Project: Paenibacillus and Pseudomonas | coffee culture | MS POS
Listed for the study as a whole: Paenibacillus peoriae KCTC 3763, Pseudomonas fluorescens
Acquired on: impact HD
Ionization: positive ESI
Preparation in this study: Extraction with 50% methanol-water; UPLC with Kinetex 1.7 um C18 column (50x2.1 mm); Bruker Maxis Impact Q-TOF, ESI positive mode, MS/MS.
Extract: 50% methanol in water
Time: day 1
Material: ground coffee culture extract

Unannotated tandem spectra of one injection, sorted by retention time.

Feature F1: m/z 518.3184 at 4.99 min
MZ,I [%]
86.050,7
104.064,44
124.961,5
146.947,19
184.045,74
313.259,20
314.261,4
459.242,100
460.245,23
518.318,14

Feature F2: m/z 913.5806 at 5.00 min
MZ,I [%]
182.091,1
253.170,2
295.183,1
296.190,1
320.146,2
366.264,3
367.263,1
477.300,1
478.306,1
479.356,3
480.356,1
496.336,2
497.338,1
499.288,1
518.321,1
576.373,1
577.377,1
592.443,1
754.489,1
800.495,3
801.497,1
913.580,100

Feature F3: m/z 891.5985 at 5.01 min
MZ,I [%]
154.090,14
182.088,54
183.091,7
267.189,6
295.186,73
296.188,11
366.263,7
394.261,26
395.266,6
477.302,100
478.306,31
576.374,41
577.376,16
647.415,19
648.417,10
760.500,6

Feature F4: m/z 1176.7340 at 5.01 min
MZ,I [%]
182.088,10
295.184,22
394.260,30
395.267,7
477.303,31
478.306,8
495.313,24
496.325,8
512.305,7
576.375,58
577.378,21
583.344,16
594.388,30
595.387,11
665.425,100
666.427,33
667.432,8
778.512,47
779.516,22
780.522,6
891.596,18
892.601,11

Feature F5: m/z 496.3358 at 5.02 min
MZ,I [%]
86.050,5
104.064,22
124.962,7
184.045,100
185.048,6
313.260,4
496.336,14

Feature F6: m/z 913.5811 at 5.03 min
MZ,I [%]
182.089,1
184.045,1
253.170,1
295.185,1
296.189,1
320.146,2
321.150,1
366.264,2
477.304,1
478.307,1
479.353,2
480.357,1
496.336,3
499.283,1
518.318,1
577.382,1
592.440,1
800.491,4
801.503,2
910.554,1
911.547,1
913.581,100

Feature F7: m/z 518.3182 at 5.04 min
MZ,I [%]
86.050,7
104.064,18
124.961,5
146.947,8
184.045,100
313.259,10
459.243,38
460.246,8
518.318,5

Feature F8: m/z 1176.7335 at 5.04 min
MZ,I [%]
182.089,8
295.186,21
394.261,28
477.303,29
478.304,8
491.279,9
495.314,21
496.322,7
512.306,6
576.375,61
577.376,20
583.344,17
594.387,29
595.391,11
665.425,100
666.429,41
667.431,7
778.513,45
779.517,24
780.520,8
891.600,17
892.601,10

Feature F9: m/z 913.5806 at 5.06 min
MZ,I [%]
182.088,2
253.170,3
295.183,2
320.146,4
321.150,2
366.264,6
367.264,2
433.236,2
478.303,2
479.354,6
480.360,2
496.336,6
497.335,1
518.318,2
592.447,2
593.446,1
800.496,4
801.497,2
910.539,2
911.477,1
911.550,2
913.579,100

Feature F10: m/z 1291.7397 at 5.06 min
MZ,I [%]
184.047,3
477.302,2
488.294,1
496.333,2
518.323,2
522.350,1
576.374,2
584.347,2
588.336,1
647.421,1
669.396,2
670.408,2
689.410,1
758.458,2
759.454,3
760.496,1
872.540,1
873.533,1
1288.703,1
1289.714,1
1289.756,2
1291.737,100

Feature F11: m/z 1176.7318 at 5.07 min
MZ,I [%]
182.089,12
295.185,20
394.262,36
477.300,34
478.301,8
491.282,15
495.317,28
496.319,9
576.374,77
577.376,27
583.345,16
590.354,10
591.359,9
594.384,36
595.387,10
665.426,100
666.428,42
667.433,14
778.511,54
779.516,23
891.598,18
892.604,11

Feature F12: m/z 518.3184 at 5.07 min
MZ,I [%]
104.064,19
124.962,5
146.947,5
184.045,100
313.257,4
459.243,14

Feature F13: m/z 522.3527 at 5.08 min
MZ,I [%]
86.050,4
104.064,21
124.961,5
184.045,100
185.049,6
522.352,18

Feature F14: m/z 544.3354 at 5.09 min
MZ,I [%]
86.049,5
104.064,29
146.948,20
339.277,15
485.260,100
486.263,28
487.266,5
544.336,18

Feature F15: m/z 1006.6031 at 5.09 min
MZ,I [%]
184.043,1
320.149,1
377.172,1
388.214,1
389.216,1
438.288,1
457.205,1
477.299,1
487.297,1
519.348,1
522.352,3
523.354,1
544.341,1
570.323,1
571.332,2
576.375,1
670.398,1
893.520,2
894.521,1
1003.587,1
1004.575,1
1006.603,100

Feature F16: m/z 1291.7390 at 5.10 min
MZ,I [%]
86.050,1
104.064,3
184.047,1
477.303,2
518.317,2
522.354,14
523.355,3
544.333,9
545.345,3
571.336,2
576.374,1
647.416,1
669.414,1
670.400,2
688.420,2
758.461,2
759.451,3
872.539,2
1288.783,1
1289.660,1
1289.757,2
1291.739,100

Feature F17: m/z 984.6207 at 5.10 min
MZ,I [%]
150.058,4
178.057,15
245.164,4
247.122,5
275.121,34
360.216,10
388.215,46
389.218,13
459.290,7
487.287,27
488.293,8
522.351,7
544.337,11
570.327,100
571.329,36
572.335,10
669.400,48
670.403,18
671.408,5
740.437,21
741.442,9
853.526,6

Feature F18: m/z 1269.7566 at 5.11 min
MZ,I [%]
275.121,10
388.213,18
487.287,40
512.301,12
522.352,33
544.335,26
570.329,41
576.375,11
583.344,27
588.337,27
669.400,61
670.401,21
687.412,48
688.412,14
758.449,100
759.453,39
760.447,12
871.536,45
872.540,28
984.621,17
1265.753,17
1266.735,10

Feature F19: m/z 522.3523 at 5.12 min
MZ,I [%]
86.050,5
104.064,22
124.962,5
184.045,100
185.048,5
339.277,4
522.353,15

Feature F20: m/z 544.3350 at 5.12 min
MZ,I [%]
86.050,7
104.064,26
146.948,20
339.277,17
461.198,11
485.259,100
486.264,22
544.336,14

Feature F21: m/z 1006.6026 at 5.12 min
MZ,I [%]
86.050,1
182.088,2
195.060,2
295.185,3
320.149,2
377.172,3
406.268,2
460.272,2
477.304,2
518.318,1
522.350,3
544.338,3
570.331,2
571.339,2
574.374,1
669.396,2
670.412,2
893.526,3
894.527,2
1003.599,4
1004.616,4
1006.602,100

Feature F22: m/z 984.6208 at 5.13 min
MZ,I [%]
178.058,19
184.045,7
275.121,34
295.186,7
360.215,12
377.170,21
380.279,9
388.213,56
389.223,11
487.287,29
488.289,10
493.369,20
522.354,11
570.329,100
571.333,22
606.460,18
669.397,42
670.400,17
740.439,24
741.443,9
980.612,9
981.616,13

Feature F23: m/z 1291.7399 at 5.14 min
MZ,I [%]
168.106,5
195.062,7
388.220,3
461.197,6
477.306,3
478.317,4
485.258,3
496.341,5
498.328,3
518.311,6
522.351,9
523.353,4
544.334,7
551.320,4
570.321,3
578.360,4
743.398,3
873.542,4
1288.719,4
1289.628,3
1289.717,7
1291.744,100

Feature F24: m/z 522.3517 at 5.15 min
MZ,I [%]
86.050,4
104.064,18
124.962,5
184.045,100
185.048,6
522.353,15

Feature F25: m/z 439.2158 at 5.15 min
MZ,I [%]
80.983,2
121.061,3
154.976,3
160.046,2
176.963,31
177.966,3
195.058,3
197.105,2
204.061,2
223.084,2
247.102,2
258.092,2
324.113,2
359.136,2
383.210,2
399.188,2
426.295,2
436.164,2
437.211,3
437.269,2
439.214,100

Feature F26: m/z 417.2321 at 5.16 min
MZ,I [%]
81.021,16
93.025,10
95.041,28
98.940,38
105.025,6
107.043,13
109.060,17
119.044,6
121.060,6
123.079,12
133.064,8
135.080,7
137.096,10
147.081,8
149.099,11
154.978,100
161.101,7
163.116,6
245.207,10
263.218,45
415.180,6
415.272,5

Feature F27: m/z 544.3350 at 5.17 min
MZ,I [%]
86.051,7
104.064,32
146.947,25
160.043,5
195.061,4
337.261,4
339.278,21
340.279,6
461.198,95
462.200,24
483.241,8
485.257,100
486.262,24
487.259,7
541.309,4
541.349,6
544.336,20

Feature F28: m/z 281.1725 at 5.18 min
MZ,I [%]
91.008,13
105.027,47
107.043,7
109.060,5
117.030,8
119.046,31
131.012,10
133.028,35
143.049,7
145.032,6
145.066,12
147.045,15
147.083,100
148.086,18
159.050,6
171.087,7
173.066,37
174.070,6
185.068,5
199.085,6
199.122,6
281.173,35

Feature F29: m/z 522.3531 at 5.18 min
MZ,I [%]
104.065,14
184.045,100
185.048,5
339.279,4
522.352,12

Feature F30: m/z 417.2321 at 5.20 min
MZ,I [%]
67.003,8
79.006,14
81.021,14
95.041,27
98.942,35
107.044,6
109.059,19
119.046,9
121.061,15
123.078,17
133.063,14
135.081,10
147.083,10
151.114,7
154.977,100
195.059,9
245.206,19
263.219,36
264.215,7
415.210,9
415.242,10
417.235,10

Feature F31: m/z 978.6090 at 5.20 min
MZ,I [%]
239.154,6
263.192,28
264.195,5
275.195,13
319.187,100
320.147,24
320.190,19
321.151,6
432.278,9
433.238,5
545.369,16
658.452,16
659.460,5
909.549,4
978.609,34

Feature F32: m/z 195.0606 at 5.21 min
MZ,I [%]
83.013,6
110.030,24
123.004,14
138.030,100
139.033,7
195.061,31

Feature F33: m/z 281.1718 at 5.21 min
MZ,I [%]
91.010,21
93.025,8
98.932,8
105.027,35
107.045,9
109.059,12
118.036,8
119.047,23
129.030,9
131.011,16
133.028,21
143.050,10
145.036,7
145.065,11
147.045,11
147.083,100
148.090,25
157.031,8
157.069,10
173.066,32
199.124,8
281.173,33

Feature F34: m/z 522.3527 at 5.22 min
MZ,I [%]
86.050,5
104.064,19
124.962,5
184.045,100
185.046,4
522.353,17

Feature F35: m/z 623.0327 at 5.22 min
MZ,I [%]
184.043,3
195.061,3
289.925,4
331.939,7
351.949,7
393.963,15
413.968,9
415.966,8
455.981,10
457.979,4
461.200,4
475.987,15
477.984,29
478.983,4
540.004,75
541.005,9
558.014,25
559.023,4
621.295,3
623.033,100

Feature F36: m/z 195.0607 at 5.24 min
MZ,I [%]
83.013,6
110.030,24
123.004,12
138.030,100
139.033,7
195.061,31

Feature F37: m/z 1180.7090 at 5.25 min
MZ,I [%]
182.092,1
295.187,1
310.151,1
337.259,1
394.263,1
477.310,2
478.301,2
501.308,1
522.347,1
544.337,1
576.376,3
647.406,1
665.431,1
683.415,2
761.498,1
778.512,1
1163.220,1
1176.709,1
1177.630,1
1177.707,2
1178.702,3
1180.708,100

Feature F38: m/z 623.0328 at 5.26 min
MZ,I [%]
195.062,5
289.928,4
331.941,7
351.947,6
353.940,4
393.960,14
413.964,8
415.965,10
455.979,18
461.199,4
475.985,18
477.984,28
540.004,77
541.006,6
558.016,27
623.032,100

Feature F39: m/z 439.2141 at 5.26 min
MZ,I [%]
81.020,8
83.040,5
93.027,6
95.999,7
98.938,12
149.102,6
154.087,5
154.978,10
176.963,24
195.060,7
247.222,8
265.238,6
292.122,5
306.265,6
339.277,27
340.280,8
373.215,5
411.207,5
436.307,10
437.197,100
437.296,8
439.215,52

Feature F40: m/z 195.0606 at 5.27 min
MZ,I [%]
83.013,5
110.030,22
123.004,11
138.030,100
139.034,8
195.061,29

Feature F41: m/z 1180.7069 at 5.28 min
MZ,I [%]
163.010,1
195.057,1
395.263,1
477.307,3
478.304,2
479.308,1
571.328,1
576.386,1
577.377,2
584.345,1
647.411,1
648.422,1
669.386,1
758.435,1
761.496,1
787.436,1
874.599,1
1177.583,1
1177.707,1
1178.590,1
1178.683,2
1180.708,100

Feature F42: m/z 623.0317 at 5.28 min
MZ,I [%]
184.045,4
195.060,8
289.926,6
331.939,7
351.948,7
393.961,14
413.969,7
415.966,10
455.983,10
457.977,4
475.989,14
477.983,23
478.984,4
540.003,75
541.006,8
558.016,30
563.269,4
623.032,100

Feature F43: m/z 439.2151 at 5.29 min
MZ,I [%]
131.048,4
141.064,4
176.963,13
180.935,4
195.062,5
209.138,6
306.262,5
311.117,5
320.246,5
326.202,5
331.098,5
339.279,13
422.299,4
436.196,4
436.303,5
437.199,100
439.216,38

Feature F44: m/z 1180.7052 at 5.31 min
MZ,I [%]
163.004,1
182.092,1
195.060,2
247.098,1
277.145,1
295.184,2
394.261,2
437.196,1
477.299,1
478.317,1
479.310,1
523.354,1
576.384,2
577.370,1
760.496,1
761.498,1
762.508,1
1110.676,1
1177.648,1
1178.650,2
1178.699,2
1180.706,100

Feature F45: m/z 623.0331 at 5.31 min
MZ,I [%]
195.060,8
269.919,4
287.930,4
291.924,3
331.942,7
351.947,5
353.943,4
391.963,3
393.960,15
413.967,10
415.960,9
455.984,15
475.987,18
477.985,28
540.004,69
541.007,6
558.016,24
623.032,100

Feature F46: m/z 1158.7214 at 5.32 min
MZ,I [%]
182.087,32
195.059,10
295.186,55
296.188,9
367.219,11
394.260,36
477.302,100
478.302,27
479.305,13
546.334,8
576.375,92
577.380,22
583.353,16
647.414,59
648.418,22
649.421,9
682.430,13
760.508,33
761.503,30
873.574,8
874.595,17
1156.683,9

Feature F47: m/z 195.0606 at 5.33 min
MZ,I [%]
83.013,6
110.030,25
123.004,12
138.030,100
139.033,8
195.061,29

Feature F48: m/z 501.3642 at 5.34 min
MZ,I [%]
160.044,100
161.047,12
483.354,17
484.352,8

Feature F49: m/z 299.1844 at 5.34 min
MZ,I [%]
95.041,10
105.028,28
107.044,22
119.045,55
131.049,12
133.065,12
143.050,9
145.067,100
146.069,13
147.084,10
163.081,36
169.071,53
171.087,9
183.088,21
191.079,42
197.105,30
225.140,79
226.143,15
243.116,10
253.175,23
282.267,14
299.185,38

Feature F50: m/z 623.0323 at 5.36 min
MZ,I [%]
195.062,4
228.211,5
289.926,4
321.169,4
331.937,6
351.948,6
393.960,12
413.970,9
415.964,12
455.981,13
457.975,4
475.988,11
477.983,28
478.976,5
540.002,77
541.003,11
558.012,23
559.017,5
623.032,100

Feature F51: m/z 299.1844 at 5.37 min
MZ,I [%]
105.027,36
107.043,22
119.045,44
131.048,15
133.063,9
143.050,8
145.067,99
146.069,11
147.081,12
157.068,18
159.086,13
163.080,31
169.071,56
170.074,9
183.087,17
191.079,38
197.105,33
225.141,100
226.145,15
243.116,15
253.175,26
299.184,46

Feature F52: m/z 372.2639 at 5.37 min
MZ,I [%]
73.974,10
81.022,7
87.993,24
95.042,8
115.994,38
134.008,100
135.009,8
239.216,5
256.249,6
370.134,4

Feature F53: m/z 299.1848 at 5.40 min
MZ,I [%]
93.024,12
105.028,20
107.043,28
109.059,11
119.046,54
131.047,18
134.964,15
143.050,11
145.068,100
146.070,16
157.068,13
163.080,20
169.071,69
183.088,15
191.080,21
197.107,40
211.125,11
225.141,68
226.145,12
243.118,15
253.176,20
299.184,30

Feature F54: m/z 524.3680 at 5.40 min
MZ,I [%]
104.064,20
124.961,5
184.045,100
185.048,5
524.368,21

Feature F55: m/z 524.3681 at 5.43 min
MZ,I [%]
86.050,5
104.064,23
124.962,6
184.045,100
185.049,6
258.091,4
524.368,17

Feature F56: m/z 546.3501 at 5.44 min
MZ,I [%]
86.049,4
104.064,29
146.947,21
162.023,5
174.024,22
191.054,7
195.059,14
341.291,16
463.210,10
487.276,100
488.278,28
489.279,4
546.347,14

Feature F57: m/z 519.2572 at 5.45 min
MZ,I [%]
104.064,5
184.045,14
195.062,5
437.198,18
517.370,94
519.257,100

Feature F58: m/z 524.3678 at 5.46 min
MZ,I [%]
104.065,18
124.961,5
184.045,100
185.048,8
195.061,5
341.291,5
524.367,21

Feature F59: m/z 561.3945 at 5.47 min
MZ,I [%]
80.988,2
184.044,5
195.060,7
196.064,2
422.094,2
463.215,2
519.258,14
520.265,6
544.317,2
559.144,3
559.234,2
559.275,3
559.379,2
559.521,3
561.397,100

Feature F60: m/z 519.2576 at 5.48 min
MZ,I [%]
184.045,11
437.200,10
517.368,80
519.257,100
